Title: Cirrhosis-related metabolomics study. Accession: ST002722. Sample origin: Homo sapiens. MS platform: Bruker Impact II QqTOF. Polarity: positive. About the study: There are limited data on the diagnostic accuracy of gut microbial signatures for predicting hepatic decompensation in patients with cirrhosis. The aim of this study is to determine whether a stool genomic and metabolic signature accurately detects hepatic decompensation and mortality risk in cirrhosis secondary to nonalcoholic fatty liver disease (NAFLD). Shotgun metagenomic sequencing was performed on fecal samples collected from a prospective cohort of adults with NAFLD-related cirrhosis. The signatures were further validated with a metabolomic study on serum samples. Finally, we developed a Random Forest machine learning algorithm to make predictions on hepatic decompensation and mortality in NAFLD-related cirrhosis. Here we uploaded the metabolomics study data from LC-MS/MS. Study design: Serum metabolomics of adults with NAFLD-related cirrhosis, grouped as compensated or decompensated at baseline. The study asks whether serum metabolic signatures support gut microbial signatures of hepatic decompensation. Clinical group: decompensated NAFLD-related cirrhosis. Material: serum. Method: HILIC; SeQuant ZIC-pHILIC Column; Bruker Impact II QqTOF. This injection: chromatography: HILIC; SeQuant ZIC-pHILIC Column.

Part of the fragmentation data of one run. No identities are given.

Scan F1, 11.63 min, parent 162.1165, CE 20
#m/z	Abundance
162.1111	100

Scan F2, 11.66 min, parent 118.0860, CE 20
#m/z	Abundance
118.0867	100

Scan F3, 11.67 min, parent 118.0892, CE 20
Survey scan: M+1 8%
#m/z	Abundance
118.0871	100

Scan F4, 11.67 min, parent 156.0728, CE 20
#m/z	Abundance
83.0610	24
98.9762	19
110.0718	100

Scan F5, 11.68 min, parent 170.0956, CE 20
#m/z	Abundance
96.0676	26
124.0868	100

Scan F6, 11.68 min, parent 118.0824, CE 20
#m/z	Abundance
118.0866	100

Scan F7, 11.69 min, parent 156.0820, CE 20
#m/z	Abundance
83.0605	14
93.0448	17
98.9759	14
110.0715	100

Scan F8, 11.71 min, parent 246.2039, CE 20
#m/z	Abundance
81.0700	24
88.0763	26
246.2061	100

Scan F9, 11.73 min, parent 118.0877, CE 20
#m/z	Abundance
118.0874	100

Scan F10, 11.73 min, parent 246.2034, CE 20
#m/z	Abundance
70.0654	24
88.0760	29
246.2063	100

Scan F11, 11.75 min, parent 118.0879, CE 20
#m/z	Abundance
118.0869	100

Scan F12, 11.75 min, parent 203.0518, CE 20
#m/z	Abundance
101.0077	95
119.0194	100

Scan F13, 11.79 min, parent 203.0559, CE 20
#m/z	Abundance
101.0082	100
119.0193	63

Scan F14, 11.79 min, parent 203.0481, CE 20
#m/z	Abundance
119.0197	100

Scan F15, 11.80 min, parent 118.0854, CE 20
#m/z	Abundance
118.0864	100

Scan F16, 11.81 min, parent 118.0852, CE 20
#m/z	Abundance
118.0862	100

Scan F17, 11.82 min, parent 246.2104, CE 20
#m/z	Abundance
70.0654	74
88.0756	100

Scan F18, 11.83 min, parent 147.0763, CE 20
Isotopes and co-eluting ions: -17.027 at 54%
#m/z	Abundance
84.0445	100

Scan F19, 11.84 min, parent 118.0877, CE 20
#m/z	Abundance
118.0866	100

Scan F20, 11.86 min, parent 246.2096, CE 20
#m/z	Abundance
246.2050	100

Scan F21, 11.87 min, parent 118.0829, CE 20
#m/z	Abundance
118.0867	100

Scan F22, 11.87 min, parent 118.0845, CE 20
#m/z	Abundance
118.0866	100

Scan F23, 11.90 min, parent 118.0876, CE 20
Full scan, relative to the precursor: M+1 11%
#m/z	Abundance
118.0867	100

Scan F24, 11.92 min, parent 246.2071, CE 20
#m/z	Abundance
88.0753	30
246.2056	100

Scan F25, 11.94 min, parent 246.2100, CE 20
#m/z	Abundance
81.0688	17
88.0762	16
246.2067	100

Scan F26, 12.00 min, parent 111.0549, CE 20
#m/z	Abundance
110.0714	100

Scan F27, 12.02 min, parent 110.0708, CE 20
#m/z	Abundance
110.0727	100

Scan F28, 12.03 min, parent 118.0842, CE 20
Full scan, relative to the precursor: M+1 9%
#m/z	Abundance
118.0860	100

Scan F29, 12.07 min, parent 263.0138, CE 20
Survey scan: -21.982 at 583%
#m/z	Abundance
263.0144	100

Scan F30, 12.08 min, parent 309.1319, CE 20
#m/z	Abundance
156.0766	100
273.1090	59

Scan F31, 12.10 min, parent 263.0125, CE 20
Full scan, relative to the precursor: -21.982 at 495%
#m/z	Abundance
263.0123	100

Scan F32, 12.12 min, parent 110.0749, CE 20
#m/z	Abundance
82.0523	100

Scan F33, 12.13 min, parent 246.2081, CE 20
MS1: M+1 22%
#m/z	Abundance
88.0759	38
246.2065	100

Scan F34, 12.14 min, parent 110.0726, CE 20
#m/z	Abundance
110.0720	100

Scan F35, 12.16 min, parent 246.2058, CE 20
#m/z	Abundance
88.0754	21
246.2052	100

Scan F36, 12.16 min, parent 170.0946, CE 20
#m/z	Abundance
96.0683	25
109.0765	29
124.0872	100
170.0915	21

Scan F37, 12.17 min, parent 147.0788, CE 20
#m/z	Abundance
84.0452	100

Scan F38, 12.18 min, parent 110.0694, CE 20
#m/z	Abundance
82.0525	100

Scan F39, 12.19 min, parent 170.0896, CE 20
#m/z	Abundance
96.0676	35
109.0771	34
124.0869	100
170.0924	27

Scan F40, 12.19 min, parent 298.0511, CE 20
#m/z	Abundance
177.0325	100

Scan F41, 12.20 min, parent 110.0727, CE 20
#m/z	Abundance
82.0522	66
83.0606	100

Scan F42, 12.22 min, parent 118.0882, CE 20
#m/z	Abundance
118.0870	100

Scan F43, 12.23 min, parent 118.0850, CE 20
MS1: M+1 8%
#m/z	Abundance
118.0865	100

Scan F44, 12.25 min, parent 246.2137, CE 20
#m/z	Abundance
88.0755	100

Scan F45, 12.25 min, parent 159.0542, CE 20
#m/z	Abundance
98.9758	60
110.0726	58
111.0752	100

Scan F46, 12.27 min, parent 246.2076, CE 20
#m/z	Abundance
88.0757	34
246.2060	100

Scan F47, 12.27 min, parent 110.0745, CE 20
#m/z	Abundance
82.0530	100
83.0605	73

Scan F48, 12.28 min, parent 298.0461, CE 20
#m/z	Abundance
298.0536	100

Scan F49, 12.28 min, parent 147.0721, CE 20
#m/z	Abundance
84.0445	100

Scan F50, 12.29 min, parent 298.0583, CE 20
#m/z	Abundance
130.0509	100
177.0337	96

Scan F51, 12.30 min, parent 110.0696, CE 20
#m/z	Abundance
82.0523	72
83.0605	100

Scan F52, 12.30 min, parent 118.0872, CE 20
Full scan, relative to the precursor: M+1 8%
#m/z	Abundance
118.0870	100

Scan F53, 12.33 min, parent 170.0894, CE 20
#m/z	Abundance
83.0605	30
96.0678	57
124.0872	100

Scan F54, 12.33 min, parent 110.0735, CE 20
#m/z	Abundance
83.0597	100

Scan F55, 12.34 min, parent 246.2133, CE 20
#m/z	Abundance
246.2052	100

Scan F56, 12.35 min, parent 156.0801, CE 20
#m/z	Abundance
82.0526	9
83.0608	19
93.0451	17
95.0600	9
110.0715	100
111.0746	7
156.0773	8

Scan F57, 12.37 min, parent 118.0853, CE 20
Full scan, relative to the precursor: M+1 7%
#m/z	Abundance
118.0864	100

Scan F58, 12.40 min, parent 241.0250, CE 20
#m/z	Abundance
74.0054	42
74.0240	49
120.0114	100
122.0274	32
151.9826	67

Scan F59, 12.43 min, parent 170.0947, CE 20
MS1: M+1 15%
#m/z	Abundance
83.0600	48
96.0692	79
124.0875	100
170.0921	45

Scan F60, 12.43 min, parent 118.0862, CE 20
#m/z	Abundance
72.0817	29
118.0867	100

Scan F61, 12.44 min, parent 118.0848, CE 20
#m/z	Abundance
118.0866	100

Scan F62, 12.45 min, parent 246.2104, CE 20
#m/z	Abundance
88.0765	100

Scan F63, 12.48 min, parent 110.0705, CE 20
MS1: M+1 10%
#m/z	Abundance
82.0519	100

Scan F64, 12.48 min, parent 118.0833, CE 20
#m/z	Abundance
72.0803	26
118.0863	100

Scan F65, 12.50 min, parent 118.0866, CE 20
#m/z	Abundance
118.0867	100

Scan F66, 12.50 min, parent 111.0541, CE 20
#m/z	Abundance
82.0533	100
83.0600	78
95.0608	75

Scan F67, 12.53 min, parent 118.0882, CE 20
#m/z	Abundance
72.0812	22
118.0866	100

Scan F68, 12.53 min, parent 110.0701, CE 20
#m/z	Abundance
83.0597	100

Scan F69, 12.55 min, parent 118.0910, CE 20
#m/z	Abundance
118.0865	100

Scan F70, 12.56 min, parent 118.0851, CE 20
#m/z	Abundance
118.0863	100

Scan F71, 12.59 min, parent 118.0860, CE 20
#m/z	Abundance
118.0865	100

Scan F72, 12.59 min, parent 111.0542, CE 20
#m/z	Abundance
83.0600	100
111.0549	76

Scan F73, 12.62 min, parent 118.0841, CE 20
#m/z	Abundance
118.0860	100

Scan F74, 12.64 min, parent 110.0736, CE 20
#m/z	Abundance
82.0523	100
83.0600	76

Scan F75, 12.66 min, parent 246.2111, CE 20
#m/z	Abundance
106.0868	100

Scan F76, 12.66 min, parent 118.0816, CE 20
#m/z	Abundance
118.0866	100

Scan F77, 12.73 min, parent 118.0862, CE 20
#m/z	Abundance
118.0864	100

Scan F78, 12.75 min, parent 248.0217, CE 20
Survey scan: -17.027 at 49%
#m/z	Abundance
116.0017	29
133.0278	100
228.1957	20
246.2068	89

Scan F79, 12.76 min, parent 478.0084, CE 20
#m/z	Abundance
133.0267	100

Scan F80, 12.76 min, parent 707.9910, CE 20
#m/z	Abundance
133.0272	42
248.0218	75
363.0163	86
478.0124	100

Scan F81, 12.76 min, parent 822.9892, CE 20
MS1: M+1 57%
#m/z	Abundance
248.0234	91
478.0102	78
593.0072	100

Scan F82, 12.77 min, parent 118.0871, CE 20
#m/z	Abundance
118.0865	100

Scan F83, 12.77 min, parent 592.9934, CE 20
#m/z	Abundance
133.0278	52
230.9966	30
248.0210	100
363.0148	58

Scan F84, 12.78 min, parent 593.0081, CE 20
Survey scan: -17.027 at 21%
#m/z	Abundance
133.0274	60
230.9930	24
248.0225	100
363.0162	79

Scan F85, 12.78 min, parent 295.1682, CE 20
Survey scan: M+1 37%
#m/z	Abundance
295.1683	100

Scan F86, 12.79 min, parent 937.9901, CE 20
#m/z	Abundance
478.0091	42
593.0053	100
597.9592	28
707.9990	83
709.9915	42

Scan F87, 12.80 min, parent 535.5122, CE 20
#m/z	Abundance
133.0272	100

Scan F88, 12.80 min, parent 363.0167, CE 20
#m/z	Abundance
133.0279	100

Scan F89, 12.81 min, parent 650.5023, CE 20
#m/z	Abundance
133.0284	100

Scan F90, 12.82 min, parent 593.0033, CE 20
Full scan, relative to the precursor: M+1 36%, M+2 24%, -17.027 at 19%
#m/z	Abundance
133.0286	51
230.9939	24
248.0210	100
363.0162	75

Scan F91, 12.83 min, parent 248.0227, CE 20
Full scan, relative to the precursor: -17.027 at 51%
#m/z	Abundance
88.0758	21
116.0018	49
133.0270	79
246.2066	100
